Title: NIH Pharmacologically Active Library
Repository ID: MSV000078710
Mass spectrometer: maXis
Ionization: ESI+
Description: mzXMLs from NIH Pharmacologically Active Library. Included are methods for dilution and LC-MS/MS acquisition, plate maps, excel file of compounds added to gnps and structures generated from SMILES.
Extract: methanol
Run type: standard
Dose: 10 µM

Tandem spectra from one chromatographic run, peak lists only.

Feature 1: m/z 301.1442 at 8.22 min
{119.9029|395, 158.9543|358, 160.1132|395, 171.7952|395, 177.1316|459, 185.1429|431, 186.0946|431, 196.0612|385, 212.2431|1000, 216.1331|358, 240.1720|376, 253.1266|440, 299.1540|807, 299.2120|550}

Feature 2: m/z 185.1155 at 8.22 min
{100.9590|234, 115.9672|194, 128.0480|280, 129.0695|257, 140.0454|257, 142.0612|434, 155.0616|1000, 156.0744|280, 160.1712|240, 168.8833|223, 169.0734|280, 170.0909|229, 171.0959|274, 173.0811|286}

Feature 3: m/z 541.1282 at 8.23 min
{123.1143|903, 129.9787|942, 151.0458|923, 184.8980|903, 225.0750|981, 250.1119|1000, 266.0130|788, 282.0530|942, 293.1435|808, 343.0269|865, 374.6702|923, 403.3447|808, 408.3445|903, 538.3322|981}

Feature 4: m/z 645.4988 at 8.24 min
{107.9700|205, 138.0067|187, 229.0969|233, 231.0985|247, 243.9371|279, 259.0188|283, 417.1429|247, 499.9832|233, 565.3209|201, 583.3931|237, 603.3912|324, 643.4846|388, 643.5378|233, 645.4907|1000}

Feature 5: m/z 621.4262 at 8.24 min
{157.8399|1000, 184.8967|683, 188.1367|730, 226.7892|762, 259.1213|683, 292.3126|746, 311.2881|667, 342.1539|635, 502.4160|651, 548.0174|683, 577.3270|794, 605.5884|651, 618.4886|841, 619.8951|730}

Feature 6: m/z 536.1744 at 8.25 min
{103.0112|346, 147.0627|474, 149.0458|545, 225.0332|308, 261.7840|404, 281.0487|359, 299.0616|1000, 301.0550|487, 303.3480|423, 341.0136|449, 398.7173|314, 533.3235|385, 533.4807|333, 534.3364|314}

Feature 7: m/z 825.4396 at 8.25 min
{112.1145|344, 298.0739|240, 300.0674|184, 364.3750|156, 367.1326|1000, 368.1298|296, 369.1280|742, 370.1343|314, 371.1331|214, 493.9403|153, 533.0302|163, 822.5277|145, 823.5497|237, 823.5712|258}

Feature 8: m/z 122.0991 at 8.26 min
{81.0442|161, 81.0746|83, 92.0505|280, 93.0531|280, 106.0651|1000, 107.0126|176, 107.0733|938, 107.1135|67, 108.0755|166, 122.0968|212}

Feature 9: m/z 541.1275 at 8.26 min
{97.1070|241, 122.0968|217, 129.9921|281, 129.9974|241, 133.9846|251, 252.8820|355, 254.1032|241, 281.0612|266, 320.8636|256, 391.2811|227, 531.3592|251, 538.4063|365, 539.2888|236, 541.1219|1000}

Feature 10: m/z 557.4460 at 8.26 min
{122.0990|1000, 129.9879|776, 148.9350|707, 149.1343|707, 159.1228|759, 171.0997|724, 173.1363|965, 179.1773|845, 214.9763|776, 284.2568|759, 339.2702|724, 456.3942|741, 519.4162|724, 554.3771|776}

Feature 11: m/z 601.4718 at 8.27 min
{123.0862|203, 142.1545|256, 175.9656|217, 196.1228|271, 214.9529|275, 226.9362|213, 262.2158|217, 265.9741|261, 324.8582|251, 517.3770|386, 598.3992|469, 599.4121|295, 599.5142|213, 601.4644|1000}

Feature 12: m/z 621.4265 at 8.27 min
{129.0931|622, 158.9700|635, 164.1420|649, 171.1022|716, 209.1105|716, 268.2837|744, 281.0512|744, 304.8579|649, 409.1603|703, 514.8359|662, 567.3198|676, 619.0384|676, 619.3009|770, 619.4147|1000}

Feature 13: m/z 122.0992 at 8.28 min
{60.0066|197, 60.0359|301, 67.9481|235, 70.9316|180, 91.0405|229, 106.0641|858, 107.0728|1000, 108.0774|399, 108.1251|137, 120.0796|317, 120.0971|213}

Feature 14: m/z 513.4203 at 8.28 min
{84.0676|941, 122.0967|1000, 136.1216|824, 149.1245|863, 166.8541|882, 196.1868|804, 208.8860|882, 284.8139|863, 315.2942|824, 379.8036|843, 408.7829|882, 429.2989|863, 470.3430|922, 511.8567|922}

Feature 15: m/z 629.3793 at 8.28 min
{135.0024|945, 174.9558|746, 182.1224|873, 213.0283|764, 249.0616|727, 283.2542|709, 352.3527|800, 386.1562|800, 387.1580|709, 483.8014|873, 606.9016|891, 626.3806|746, 627.3841|1000, 627.8680|709}

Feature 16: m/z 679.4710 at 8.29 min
{97.0599|182, 107.9803|178, 149.1342|182, 161.0187|262, 224.9645|185, 303.0222|208, 305.1636|178, 327.0786|197, 339.3469|185, 413.2860|174, 484.2480|185, 609.3114|208, 677.4283|208, 679.4612|1000}

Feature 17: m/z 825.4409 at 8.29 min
{84.9935|109, 158.9670|105, 177.1105|117, 212.0621|103, 298.0768|113, 367.1323|1000, 368.1286|226, 369.1293|690, 371.1259|105, 687.1348|132, 792.5112|107, 796.0057|109, 822.5522|174, 823.5273|161}

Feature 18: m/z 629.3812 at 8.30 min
{104.0500|172, 148.1103|135, 158.9670|229, 175.0769|135, 251.0602|148, 309.1575|148, 378.3234|202, 455.1915|138, 617.4050|138, 626.3437|145, 626.3935|155, 626.9316|168, 627.4120|256, 629.3736|1000}

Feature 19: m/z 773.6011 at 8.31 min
{108.0796|169, 109.0792|194, 175.1316|188, 203.1499|172, 219.1728|1000, 220.1798|229, 226.9479|273, 249.1276|451, 269.1481|169, 443.2790|179, 507.0034|194, 509.3254|345, 513.0083|169, 771.5226|292}

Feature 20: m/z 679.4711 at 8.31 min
{137.1289|625, 214.1191|562, 281.0544|612, 285.0121|550, 295.2258|625, 341.0225|575, 476.0058|625, 516.3134|625, 533.3381|550, 569.8585|687, 574.3571|575, 661.7779|662, 664.4738|625, 677.4537|1000}

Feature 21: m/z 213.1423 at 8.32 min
{120.0840|243, 128.0594|294, 129.0749|322, 157.0881|282, 170.0750|266, 171.0920|497, 172.1111|288, 183.0900|1000, 184.0963|475, 185.1138|271, 196.1044|277, 201.1323|254, 209.1133|322, 211.1270|254}

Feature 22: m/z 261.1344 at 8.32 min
{130.8902|589, 157.0906|616, 160.0831|630, 162.1015|575, 162.1294|562, 172.1164|603, 173.0943|644, 190.1540|548, 192.1710|616, 224.0758|739, 234.1096|644, 243.1358|685, 245.1228|1000, 246.1241|644}

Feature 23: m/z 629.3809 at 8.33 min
{72.0456|936, 117.0695|952, 139.0421|921, 145.0789|762, 155.0642|762, 156.0348|921, 215.1776|841, 220.1310|778, 429.2949|714, 447.7068|762, 476.6967|794, 497.2945|809, 572.3224|936, 627.4022|1000}

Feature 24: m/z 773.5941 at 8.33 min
{115.1138|128, 133.0784|148, 186.1085|121, 196.0308|116, 207.1064|130, 219.1750|654, 220.1769|297, 273.1810|128, 284.1695|118, 453.2838|204, 647.8643|128, 715.5804|135, 771.5022|137, 773.5826|1000}

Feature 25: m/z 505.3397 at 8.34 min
{123.1183|228, 149.1343|174, 184.8941|205, 219.0751|250, 289.1296|210, 307.8886|268, 338.2664|188, 351.1994|214, 448.3429|179, 457.4578|183, 502.4161|192, 503.3118|371, 503.4058|303, 505.3331|1000}

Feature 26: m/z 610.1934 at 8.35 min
{149.0462|449, 225.0421|319, 266.9983|350, 267.9905|312, 281.0512|411, 283.0363|266, 287.0101|312, 299.0625|498, 299.1404|266, 327.0747|274, 355.0672|1000, 383.1384|319, 495.2646|338, 607.3882|297}

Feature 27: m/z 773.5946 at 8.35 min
{101.1311|120, 117.0909|120, 136.1703|140, 163.1191|120, 203.1016|111, 203.1542|118, 219.1725|1000, 220.1706|170, 358.2123|122, 453.2740|190, 475.2764|114, 509.3348|148, 512.3592|116, 767.4797|116}

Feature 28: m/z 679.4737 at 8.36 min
{158.9670|390, 175.9575|348, 177.1131|407, 207.0347|364, 225.0400|483, 257.2216|475, 315.1810|373, 327.0605|348, 338.3559|364, 562.8767|348, 649.4099|373, 677.4153|1000, 677.4542|881, 677.5020|398}

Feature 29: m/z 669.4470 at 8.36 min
{242.8471|263, 311.2917|437, 439.2008|342, 440.2096|463, 482.9786|263, 521.2771|300, 546.3736|247, 552.3493|268, 608.4763|253, 619.3746|274, 629.3602|995, 630.3735|689, 667.4146|421, 669.4396|1000}

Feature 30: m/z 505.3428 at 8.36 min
{116.0702|796, 129.9900|759, 226.9539|741, 237.0421|889, 244.8642|741, 265.9641|759, 331.2202|889, 362.3716|834, 400.2646|945, 444.1802|907, 468.3207|963, 503.2979|778, 503.4315|852, 503.5495|1000}

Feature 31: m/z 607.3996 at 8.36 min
{98.9870|489, 147.0656|528, 207.0393|415, 221.0892|1000, 285.0105|710, 355.0669|562, 356.0675|347, 383.1419|415, 402.9583|364, 495.2668|358, 551.3347|398, 604.4124|364, 605.3599|352, 605.4152|528}

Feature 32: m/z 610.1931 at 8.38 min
{149.0414|437, 221.0832|1000, 239.0957|535, 240.0929|443, 266.9997|891, 268.9958|828, 285.0039|776, 299.0624|822, 327.0743|489, 355.0666|833, 356.0732|529, 420.9933|425, 495.2627|512, 608.6929|454}

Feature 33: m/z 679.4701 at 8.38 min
{114.0932|319, 161.0567|422, 281.0412|341, 308.2939|348, 367.8902|363, 404.9092|393, 447.2985|363, 511.2700|341, 569.3648|452, 611.3720|385, 637.5763|385, 641.3359|370, 676.4765|445, 677.4587|1000}

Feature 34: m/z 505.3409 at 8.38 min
{107.9638|678, 155.0667|643, 165.0952|1000, 173.1022|839, 199.0941|839, 205.1919|678, 215.0842|803, 252.8832|643, 287.9633|714, 379.2300|786, 429.2084|750, 496.8553|786, 503.3322|857, 503.4160|714}

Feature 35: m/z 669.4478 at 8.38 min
{117.0910|320, 118.9960|227, 158.9596|268, 221.0829|273, 251.0445|233, 287.3017|250, 304.9969|250, 418.0622|250, 601.4717|250, 629.3660|1000, 655.4142|285, 666.4626|314, 667.0983|250, 667.9399|308}

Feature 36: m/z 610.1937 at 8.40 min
{147.0672|459, 148.0645|377, 167.0553|320, 207.0283|342, 239.0931|740, 267.0031|870, 267.9968|398, 281.0515|740, 282.0522|476, 285.0066|948, 355.0698|1000, 356.0669|416, 384.9492|368, 400.9866|455}

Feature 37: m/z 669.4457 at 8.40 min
{117.0954|1000, 145.0527|758, 147.1118|793, 222.9960|810, 226.9472|776, 329.2460|896, 505.3296|793, 546.6678|758, 603.5291|827, 605.8881|913, 630.3925|827, 644.4653|810, 667.4044|776, 667.5823|793}

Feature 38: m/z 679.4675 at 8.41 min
{143.9761|181, 149.1369|177, 277.0519|215, 282.9532|181, 361.1620|211, 442.4043|186, 455.2899|245, 483.9686|215, 506.0546|198, 561.7073|215, 596.4019|236, 676.4099|186, 677.4462|207, 679.4612|1000}

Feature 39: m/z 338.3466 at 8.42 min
{79.9550|461, 93.0724|740, 97.0639|731, 97.1012|500, 100.1171|461, 107.0833|644, 115.0925|461, 123.1349|500, 134.0930|461, 149.1368|1000, 163.1550|519, 199.0942|519, 213.0287|461, 276.1978|519}

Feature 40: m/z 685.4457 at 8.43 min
{94.0619|696, 109.1002|711, 117.0933|667, 122.1035|754, 147.0587|870, 149.0421|667, 213.0897|696, 221.0890|783, 234.1678|754, 359.0289|841, 401.0222|913, 420.9732|841, 488.7968|739, 682.4197|1000}

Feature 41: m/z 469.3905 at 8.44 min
{63.0539|597, 129.9915|583, 132.9844|861, 137.0569|639, 173.1338|653, 198.1294|569, 210.1452|1000, 226.1246|819, 229.1936|583, 287.1805|625, 295.0894|583, 308.8046|667, 323.1067|667, 409.2504|694}

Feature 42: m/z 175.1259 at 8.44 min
{69.9561|251, 106.0636|245, 120.0580|264, 130.0646|288, 131.0817|307, 132.0542|245, 144.0740|331, 145.0767|313, 153.2013|264, 156.0822|270, 158.0977|294, 159.0924|1000, 160.1015|356, 161.0973|282}

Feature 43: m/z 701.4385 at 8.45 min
{140.8150|934, 158.9620|900, 178.9989|867, 313.8613|950, 395.1609|733, 401.6640|833, 431.2852|717, 437.2784|783, 505.0699|733, 510.3302|700, 619.3903|750, 623.3842|733, 698.9769|1000, 699.4677|733}

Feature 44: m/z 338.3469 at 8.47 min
{93.0723|510, 100.0751|490, 109.1000|716, 111.0817|490, 113.0962|569, 135.0001|510, 135.1171|500, 139.1111|510, 142.1500|510, 149.1391|1000, 151.1682|490, 156.1889|529, 167.1396|559, 270.1449|598}

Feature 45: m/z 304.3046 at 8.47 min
{68.0187|374, 91.0567|542, 98.0960|289, 138.8872|307, 164.1044|253, 212.2360|1000, 213.2463|247, 214.0347|271, 230.1887|313, 235.9250|259, 244.1765|265, 273.1295|265, 278.1790|265, 286.1826|349}

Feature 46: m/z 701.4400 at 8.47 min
{107.9617|710, 129.9878|684, 147.0416|710, 209.0241|579, 226.9511|1000, 284.8543|737, 382.1928|776, 494.0022|631, 590.0652|723, 596.0511|645, 656.9230|579, 699.4920|763, 699.7868|658, 699.9395|618}

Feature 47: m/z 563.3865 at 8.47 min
{165.1335|125, 166.9750|139, 226.9607|176, 243.1172|117, 281.2780|142, 349.7946|123, 480.9122|117, 521.4273|125, 541.2824|120, 543.3495|120, 560.3821|240, 561.3935|323, 561.5226|142, 563.3787|1000}

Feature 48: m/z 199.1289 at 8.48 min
{84.9054|655, 112.8677|448, 114.9515|494, 130.0627|529, 142.0599|644, 156.0751|575, 159.0850|540, 168.0827|552, 169.0794|460, 170.0888|1000, 171.1037|517, 183.0933|529, 184.1029|552, 184.1190|655}

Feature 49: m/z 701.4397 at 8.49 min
{108.0879|619, 129.9878|846, 131.0884|598, 158.9646|794, 192.1049|485, 197.1219|515, 226.9460|670, 270.0829|485, 351.1510|515, 424.2706|629, 560.4197|515, 642.4956|557, 698.4574|557, 699.4659|1000}

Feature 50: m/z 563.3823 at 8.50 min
{184.8833|575, 202.0706|561, 223.0968|699, 231.2045|630, 299.3128|575, 309.2066|644, 317.0497|561, 407.8622|561, 524.4040|699, 531.3133|548, 553.4542|603, 561.3218|1000, 561.3826|740, 561.6266|644}

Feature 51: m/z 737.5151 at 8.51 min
{243.9403|478, 252.8768|532, 455.2014|511, 569.2983|598, 605.6082|500, 623.3689|620, 624.3631|565, 690.9437|565, 701.4241|1000, 712.4321|532, 733.5379|685, 735.1559|511, 735.1937|565, 735.4550|576}

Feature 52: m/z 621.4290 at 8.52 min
{122.0989|144, 187.1389|141, 211.0924|137, 242.9528|141, 257.0016|157, 265.9513|160, 328.2424|163, 381.2363|150, 429.2454|173, 531.3132|206, 607.7307|154, 618.4393|144, 619.3983|229, 621.4197|1000}

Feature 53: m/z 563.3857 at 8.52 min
{140.0789|365, 161.1299|373, 184.9346|365, 226.9571|445, 252.8736|389, 373.2193|445, 504.5508|413, 522.4071|421, 544.2732|476, 559.3647|365, 560.3207|365, 560.4055|397, 561.3545|913, 561.3964|1000}

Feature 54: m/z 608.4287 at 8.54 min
{111.1195|320, 239.0880|453, 266.9977|602, 281.0527|481, 285.0070|1000, 299.0598|453, 326.9673|365, 355.0689|602, 400.9882|636, 418.9942|569, 605.3993|337, 606.3906|370, 606.4457|337, 606.8624|392}

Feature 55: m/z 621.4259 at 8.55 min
{154.0101|193, 175.0321|136, 226.9510|246, 229.0878|186, 314.1854|150, 319.2398|150, 341.3480|179, 407.8659|130, 496.3006|166, 553.3790|163, 618.9092|173, 619.4072|442, 619.4738|186, 621.4178|1000}

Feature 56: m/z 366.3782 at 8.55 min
{148.0812|202, 165.9863|180, 184.8885|189, 185.2134|197, 203.1612|184, 212.1422|219, 223.1353|184, 226.2230|184, 238.1619|202, 282.1164|184, 283.1169|184, 284.2945|1000, 285.2982|460, 364.1622|237}

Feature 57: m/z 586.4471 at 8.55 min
{135.1296|106, 174.0330|106, 286.1556|194, 295.2634|115, 306.1227|241, 362.1881|362, 363.1881|117, 418.2466|360, 419.2559|194, 474.3123|1000, 475.3149|254, 530.3762|276, 530.4233|129, 541.3702|151}

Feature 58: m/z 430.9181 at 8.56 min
{90.9835|465, 125.1304|505, 140.1119|374, 158.9634|495, 165.0465|374, 197.9694|384, 198.1263|465, 226.9480|515, 250.1527|465, 312.1884|374, 344.2111|394, 390.3130|434, 429.3101|1000, 429.3158|737}

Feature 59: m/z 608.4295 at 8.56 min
{147.0699|850, 221.0179|472, 267.0001|1000, 281.0491|669, 285.0113|638, 299.0595|898, 327.2266|449, 355.0659|685, 357.0573|504, 359.0307|425, 465.7063|417, 475.4507|488, 606.1850|457, 606.4048|409}

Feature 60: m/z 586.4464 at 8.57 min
{226.0986|166, 250.0645|126, 306.1250|301, 362.1878|481, 364.1944|118, 418.2500|801, 419.2505|111, 420.2682|142, 474.3117|1000, 475.3210|379, 530.3713|398, 531.3849|177, 584.8801|128, 586.4381|142}
